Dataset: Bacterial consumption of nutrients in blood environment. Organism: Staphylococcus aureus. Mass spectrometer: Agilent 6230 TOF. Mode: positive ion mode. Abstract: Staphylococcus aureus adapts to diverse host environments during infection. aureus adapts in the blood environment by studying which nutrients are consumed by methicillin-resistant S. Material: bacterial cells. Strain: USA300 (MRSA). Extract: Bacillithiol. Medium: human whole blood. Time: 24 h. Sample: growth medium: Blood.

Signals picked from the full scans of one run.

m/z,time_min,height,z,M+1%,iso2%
271.179,9.45,3.1e4,-,-,-
471.106,9.45,2.7e4,-,-,-
198.088,9.45,2.3e4,-,-,-
405.109,9.45,1.2e4,-,-,-
510.784,9.45,1.2e4,-,-,-
445.294,9.45,1.1e4,1,38,-
429.307,9.47,9.3e3,-,-,-
321.144,9.47,9.2e3,-,-,-
680.477,9.47,8.8e3,-,-,-
353.222,9.49,3.8e4,-,-,-
328.284,9.49,1.2e4,-,-,-
108.944,9.49,1.0e4,-,-,-
350.325,9.49,8.9e3,-,-,-
460.311,9.49,8.1e3,-,-,-
235.118,9.50,4.3e4,-,-,-
294.206,9.50,2.6e4,1,26,-
417.040,9.50,1.8e4,1,25,17
233.078,9.50,1.8e4,-,-,-
516.244,9.50,1.7e4,-,-,-
394.353,9.50,1.5e4,-,-,-
489.210,9.50,1.4e4,-,-,-
262.179,9.50,1.4e4,-,-,-
338.341,9.50,1.3e4,-,-,-
825.219,9.50,1.1e4,-,-,-
133.129,9.50,9.5e3,-,-,-
448.255,9.50,8.9e3,-,-,-
311.127,9.50,8.9e3,-,-,-
516.250,9.52,2.1e4,-,-,-
575.495,9.52,1.9e4,-,-,-
473.111,9.52,1.8e4,-,-,-
116.117,9.52,1.6e4,-,-,-
123.009,9.54,3.1e4,-,-,-
503.335,9.54,1.6e4,-,-,-
87.049,9.54,1.6e4,-,-,-
275.076,9.54,1.4e4,-,-,-
112.995,9.54,1.1e4,-,-,-
257.101,9.54,1.1e4,-,-,-
100.003,9.54,8.1e3,-,-,-
417.048,9.55,1.8e4,-,-,-
422.311,9.55,1.4e4,-,-,-
